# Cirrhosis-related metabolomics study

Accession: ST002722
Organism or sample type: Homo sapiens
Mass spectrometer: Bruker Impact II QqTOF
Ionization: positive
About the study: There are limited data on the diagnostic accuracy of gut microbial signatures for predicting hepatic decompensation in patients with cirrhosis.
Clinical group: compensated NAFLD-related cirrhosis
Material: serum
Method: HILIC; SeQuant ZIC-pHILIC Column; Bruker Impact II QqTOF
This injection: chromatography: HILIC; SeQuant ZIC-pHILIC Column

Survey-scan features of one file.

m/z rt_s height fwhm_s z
339.337 1755 5.1e2 10 -
283.232 1758 5.8e2 8 -
122.087 1759 5.8e2 4 -
200.171 1759 4.9e2 6 -
459.258 1759 6.1e2 16 -
104.075 1761 5.6e2 4 -
437.275 1761 7.2e2 26 -
250.184 1764 4.5e2 8 -
286.244 1765 4.4e2 8 -
663.465 1766 8.4e2 28 -
84.084 1766 4.7e2 5 -
79.079 1768 1.1e3 15 -
311.301 1768 1.1e3 31 -
103.116 1768 8.3e2 80 -
135.107 1768 6.7e2 6 -
454.302 1768 5.1e2 12 -
497.352 1770 5.5e2 27 -
114.096 1772 6.6e2 9 -
476.286 1772 6.3e2 9 -
433.245 1773 7.1e2 26 -
313.150 1773 1.3e3 25 -
195.129 1774 5.7e2 15 -
416.221 1774 5.1e2 3 -
205.092 1774 4.0e2 11 -
122.101 1775 7.5e2 25 -
229.206 1775 7.4e2 21 -
459.257 1775 5.9e2 16 -
524.381 1776 8.1e2 26 -
340.042 1776 3.7e2 3 -
255.203 1776 5.1e2 6 -
417.246 1777 4.6e2 11 -
121.127 1777 1.1e3 63 -
91.058 1777 5.0e2 9 -
420.341 1777 4.9e2 5 -
311.208 1778 8.5e2 24 -
241.222 1779 5.0e2 23 -
628.383 1780 4.9e2 7 -
283.232 1780 4.4e2 9 -
663.462 1781 7.4e2 16 -
411.258 1781 7.5e2 23 -
172.138 1781 5.6e2 2 -
163.139 1782 4.0e2 3 -
104.075 1783 8.1e2 20 -
433.247 1783 7.8e2 2 -
229.204 1784 6.3e2 5 -
325.319 1784 7.4e2 4 -
241.186 1784 5.5e2 13 -
135.107 1784 4.5e2 4 -
339.351 1784 4.7e2 3 -
314.277 1784 4.7e2 3 -
294.958 1786 1.0e3 63 -
420.341 1786 5.2e2 4 -
269.254 1787 8.3e2 61 -
199.175 1789 4.3e2 7 -
163.140 1789 4.0e2 2 -
227.208 1789 4.2e2 4 -
200.170 1790 6.7e2 9 -
428.282 1790 6.4e2 5 -
313.154 1790 8.2e2 5 -
269.217 1790 6.8e2 9 -
496.348 1791 1.9e3 130 -
117.107 1791 7.5e2 10 -
205.091 1791 5.5e2 16 -
329.219 1791 5.0e2 13 -
102.132 1792 5.8e2 3 -
147.118 1792 4.2e2 7 -
437.273 1795 6.8e2 24 -
497.350 1796 6.8e2 18 -
297.249 1796 8.0e2 79 -
681.493 1797 1.1e3 50 -
255.238 1797 6.8e2 45 -
229.205 1797 6.4e2 10 -
283.234 1797 4.6e2 11 -
435.261 1798 7.3e2 23 -
272.976 1800 2.2e3 100 -
432.246 1800 1.3e3 34 -
269.219 1800 5.3e2 6 -
172.139 1801 5.3e2 8 -
136.067 1802 6.8e2 7 -
79.079 1802 5.8e2 13 -
269.215 1802 5.8e2 5 -
211.175 1802 5.5e2 20 -
391.290 1802 4.8e2 10 -
314.276 1802 4.6e2 6 -
283.270 1804 1.2e3 105 -
433.243 1804 5.8e2 12 -
241.186 1804 5.7e2 6 -
213.154 1804 5.0e2 6 -
117.107 1806 7.2e2 18 -
286.244 1806 5.3e2 5 -
126.061 1806 4.6e2 5 -
152.088 1806 4.2e2 8 -
524.380 1807 7.1e2 43 -
269.255 1807 6.9e2 9 -
283.233 1807 5.0e2 6 -
147.119 1808 5.0e2 7 -
145.138 1809 5.3e2 9 -
497.354 1809 5.2e2 11 -
522.958 1810 9.5e2 82 -
111.060 1811 8.8e2 35 -
325.281 1812 5.0e2 7 -
345.215 1813 6.3e2 8 -
135.107 1813 9.3e2 90 -
433.247 1813 7.6e2 34 -
155.112 1816 4.8e2 6 -
388.263 1816 4.0e2 7 -
205.092 1817 6.9e2 20 -
130.091 1817 5.8e2 6 -
144.107 1817 5.6e2 21 -
311.265 1817 4.2e2 10 -
325.317 1817 1.0e3 59 -
628.381 1817 6.5e2 31 -
145.138 1817 6.2e2 17 -
191.170 1818 2.0e3 185 -
420.339 1819 7.0e2 23 -
524.372 1820 6.0e2 8 -
432.249 1820 1.1e3 9 -
269.217 1820 9.1e2 23 -
359.323 1820 5.9e2 27 -
428.285 1822 5.2e2 13 -
200.170 1824 7.0e2 31 -
227.209 1824 4.0e2 9 -
113.064 1824 5.2e2 10 -
282.109 1825 8.0e2 9 -
452.285 1825 6.8e2 18 -
241.187 1825 5.1e2 7 -
241.010 1827 1.6e3 109 -
102.132 1827 6.5e2 33 -
147.117 1827 4.2e2 4 -
91.058 1828 5.9e2 12 -
128.086 1828 5.6e2 9 -
212.101 1829 7.2e2 34 -
227.171 1829 6.6e2 8 -
130.091 1829 6.6e2 6 -
364.053 1829 5.4e2 11 -
107.075 1829 5.4e2 8 -
313.282 1829 4.5e2 7 -
144.988 1830 5.7e2 15 -
126.059 1830 5.0e2 10 -
255.201 1831 6.0e2 45 -
211.175 1831 6.8e2 19 -
696.936 1831 6.3e2 10 -
345.210 1833 5.8e2 6 -
339.354 1833 5.7e2 10 -
497.353 1835 5.0e2 17 -
382.089 1835 4.9e2 22 -
269.254 1836 1.1e3 23 -
255.240 1836 6.7e2 10 -
428.286 1837 4.6e2 4 -
628.386 1838 5.8e2 6 -
199.175 1838 5.1e2 5 -
283.234 1839 5.3e2 37 -
359.322 1841 7.5e2 15 -
311.302 1841 1.1e3 113 -
393.247 1841 7.2e2 112 -
452.284 1841 6.2e2 14 -
147.119 1841 5.1e2 10 -
283.268 1843 9.7e2 10 -
128.076 1843 7.9e2 55 -
297.250 1843 6.9e2 19 -
89.064 1843 5.4e2 9 -
241.224 1843 4.9e2 6 -
150.097 1844 1.5e3 70 -
172.138 1844 7.1e2 6 -
340.041 1844 5.9e2 10 -
364.053 1845 5.7e2 8 -
420.334 1845 5.0e2 14 -
388.262 1845 4.8e2 13 -
411.257 1845 4.5e2 13 -
200.171 1846 5.1e2 6 -
340.042 1846 5.7e2 22 -
339.339 1846 4.5e2 9 -
696.932 1848 6.8e2 4 -
229.205 1848 6.4e2 54 -
171.107 1848 5.5e2 8 -
255.202 1848 7.6e2 17 -
419.322 1848 6.3e2 13 -
345.212 1848 5.9e2 7 -
109.080 1849 9.4e2 22 -
428.286 1849 6.0e2 15 -
211.175 1849 5.2e2 15 -
152.087 1850 4.1e2 8 -
347.202 1850 4.0e2 5 -
239.155 1851 4.2e2 6 -
115.091 1852 5.2e2 31 -
664.467 1852 5.3e2 10 -
199.175 1852 5.2e2 10 -
347.204 1852 4.8e2 6 -
115.074 1852 4.6e2 10 -
265.010 1854 1.9e3 182 -
115.116 1854 1.2e3 73 -
325.316 1854 7.2e2 17 -
368.074 1854 6.8e2 64 -
628.383 1854 5.0e2 16 -
269.217 1856 8.2e2 43 -
723.946 1856 7.6e2 41 -
200.171 1856 6.0e2 18 -
144.988 1856 4.6e2 9 -
696.935 1856 7.6e2 135 -
124.092 1856 5.5e2 15 -
286.245 1856 3.9e2 8 -
136.067 1858 7.1e2 39 -
73.069 1858 5.6e2 18 -
359.321 1860 5.6e2 13 -
251.192 1860 4.7e2 5 -
155.112 1860 4.4e2 15 -
297.252 1862 6.4e2 11 -
147.118 1864 8.1e2 19 -
126.060 1864 6.2e2 8 -
376.347 1864 4.3e2 12 -
344.236 1865 6.2e2 22 -
382.089 1865 5.1e2 3 -
255.238 1865 7.7e2 46 -
435.260 1865 6.9e2 15 -
172.139 1865 5.5e2 17 -
345.212 1865 5.3e2 21 -
297.247 1866 7.8e2 24 -
311.267 1867 5.4e2 4 -
419.323 1867 4.8e2 14 -
368.075 1868 7.8e2 12 -
364.052 1868 5.5e2 8 -
251.997 1868 5.3e2 19 -
91.059 1870 7.7e2 109 -
211.175 1870 5.8e2 4 -
115.075 1872 8.0e2 45 -
347.205 1872 5.3e2 17 -
155.112 1872 5.0e2 13 -
420.334 1872 5.4e2 10 -
109.080 1875 6.1e2 8 -
171.108 1875 5.2e2 17 -
325.318 1876 9.8e2 49 -
126.060 1879 8.1e2 9 -
239.156 1879 7.4e2 25 -
376.350 1879 6.0e2 20 -
432.288 1879 5.7e2 8 -
382.091 1881 5.0e2 17 -
255.238 1881 6.2e2 9 -
314.153 1881 5.4e2 14 -
114.096 1882 1.1e3 18 -
628.388 1882 7.3e2 17 -
172.139 1882 7.3e2 11 -
428.287 1882 6.8e2 11 -
347.201 1882 5.5e2 14 -
147.119 1882 5.0e2 10 -
211.175 1882 7.6e2 11 -
153.071 1882 4.2e2 8 -
110.065 1882 4.1e2 3 -
251.996 1883 4.1e2 3 -
163.138 1883 5.4e2 9 -
313.279 1885 4.8e2 5 -
117.096 1887 5.8e2 15 -
141.119 1887 5.0e2 53 -
435.259 1887 6.8e2 10 -
452.285 1888 6.9e2 39 -
102.133 1890 7.0e2 18 -
119.092 1890 6.2e2 22 -
428.282 1890 4.5e2 17 -
152.088 1891 3.8e2 8 -
137.076 1892 6.5e2 19 -
388.262 1892 5.4e2 15 -
227.180 1892 3.9e2 9 -
496.347 1893 6.6e2 10 -
314.276 1893 5.4e2 8 -
682.496 1893 4.9e2 12 -
411.255 1893 4.2e2 9 -
147.118 1894 6.5e2 13 -
283.234 1894 4.8e2 15 -
313.281 1894 4.6e2 10 -
113.076 1897 4.3e2 9 -
664.472 1897 6.2e2 13 -
251.193 1897 4.0e2 6 -
255.238 1898 6.1e2 17 -
428.287 1899 7.0e2 6 -
723.947 1899 7.0e2 111 -
344.235 1899 6.4e2 29 -
416.222 1899 9.5e2 103 -
172.139 1899 6.3e2 11 -
89.075 1899 5.7e2 7 -
283.269 1900 9.9e2 50 -
163.139 1900 4.7e2 9 -
136.067 1901 7.5e2 39 -
376.351 1902 5.0e2 5 -
155.113 1903 5.1e2 12 -
433.249 1904 8.0e2 66 -
496.352 1904 7.1e2 9 -
345.213 1904 5.6e2 42 -
238.080 1904 3.9e2 7 -
281.254 1904 5.9e2 13 -
628.384 1906 6.5e2 21 -
269.217 1906 6.2e2 22 -
382.090 1906 5.3e2 24 -
314.275 1906 4.2e2 5 -
102.132 1906 6.9e2 6 -
229.205 1907 5.8e2 16 -
89.064 1908 9.5e2 9 -
110.065 1908 5.2e2 9 -
364.054 1909 5.3e2 11 -
682.496 1909 4.5e2 9 -
297.249 1911 8.9e2 31 -
411.258 1911 6.4e2 10 -
426.221 1911 4.8e2 10 -
152.088 1912 6.8e2 23 -
435.258 1912 6.8e2 30 -
124.044 1912 6.7e2 28 -
255.239 1913 5.2e2 28 -
347.205 1915 5.6e2 29 -
109.081 1915 7.6e2 38 -
239.155 1915 7.4e2 42 -
73.069 1915 6.6e2 47 -
144.988 1917 4.8e2 7 -
211.176 1917 4.7e2 14 -
136.055 1917 4.0e2 4 -
325.318 1918 7.5e2 28 -
115.091 1918 7.0e2 41 -
251.995 1919 5.5e2 37 -
240.060 1919 5.2e2 7 -
136.081 1921 3.8e2 9 -
168.078 1921 5.7e2 11 -
339.334 1921 4.9e2 7 -
101.065 1923 5.5e2 10 -
388.260 1923 4.1e2 7 -
347.204 1924 9.1e2 59 -
329.218 1924 8.0e2 95 -
419.325 1925 6.1e2 12 -
127.080 1926 5.2e2 11 -
102.132 1927 6.3e2 15 -
210.093 1930 7.4e2 110 -
496.347 1930 6.1e2 33 -
297.247 1930 5.9e2 14 -
251.189 1930 5.5e2 16 -
154.066 1930 9.2e2 10 -
452.286 1930 9.2e2 73 -
159.071 1930 7.8e2 42 -
682.495 1930 4.9e2 25 -
172.139 1930 4.8e2 17 -
561.321 1930 4.6e2 26 -
141.119 1933 8.1e2 53 -
110.064 1933 6.9e2 26 -
147.118 1933 5.3e2 25 -
402.118 1933 4.4e2 3 -
211.175 1934 6.8e2 50 -
309.232 1934 5.4e2 7 -
435.258 1935 8.5e2 20 -
428.289 1935 6.0e2 8 -
282.107 1936 1.1e3 49 -
269.218 1936 6.4e2 43 -
244.197 1936 5.7e2 20 -
128.031 1936 5.3e2 18 -
155.112 1936 4.7e2 7 -
239.157 1939 4.5e2 11 -
368.077 1940 6.6e2 8 -
89.064 1941 5.0e2 33 -
144.987 1941 4.6e2 10 -
376.349 1943 7.2e2 64 -
339.353 1943 6.7e2 29 -
296.123 1945 6.6e2 36 -
132.070 1945 4.9e2 6 -
325.317 1945 7.4e2 27 -
344.234 1945 6.8e2 17 -
696.941 1945 6.1e2 9 -
153.071 1947 7.1e2 69 -
181.078 1947 4.1e2 8 -
315.239 1949 1.1e3 78 -
364.054 1949 7.7e2 66 -
664.465 1950 8.2e2 78 -
229.206 1950 6.1e2 8 -
283.272 1950 8.2e2 15 -
152.087 1950 6.5e2 20 -
172.140 1950 5.6e2 10 -
73.068 1950 4.9e2 12 -
128.087 1953 1.1e3 15 -
123.087 1953 4.3e2 10 -
309.235 1956 5.9e2 22 -
426.222 1956 4.7e2 8 -
102.132 1957 7.8e2 19 -
345.213 1957 6.8e2 27 -
428.283 1959 5.9e2 23 -
435.262 1959 5.4e2 17 -
696.943 1959 5.4e2 7 -
311.208 1960 1.4e3 68 -
210.094 1960 7.5e2 32 -
496.349 1960 6.1e2 27 -
133.110 1960 5.7e2 22 -
360.328 1960 4.9e2 7 -
119.092 1962 7.2e2 35 -
193.149 1962 5.7e2 7 -
240.061 1962 5.0e2 21 -
113.064 1963 7.2e2 129 -
159.070 1963 6.7e2 27 -
181.078 1964 4.6e2 9 -
416.223 1964 1.3e3 164 -
251.192 1964 6.1e2 55 -
391.291 1964 5.5e2 44 -
229.206 1964 5.4e2 13 -
163.081 1964 4.8e2 10 -
239.155 1966 7.7e2 33 -
420.334 1968 8.6e2 14 -
100.080 1968 5.6e2 4 -
419.323 1968 5.1e2 6 -
682.495 1968 4.5e2 9 -
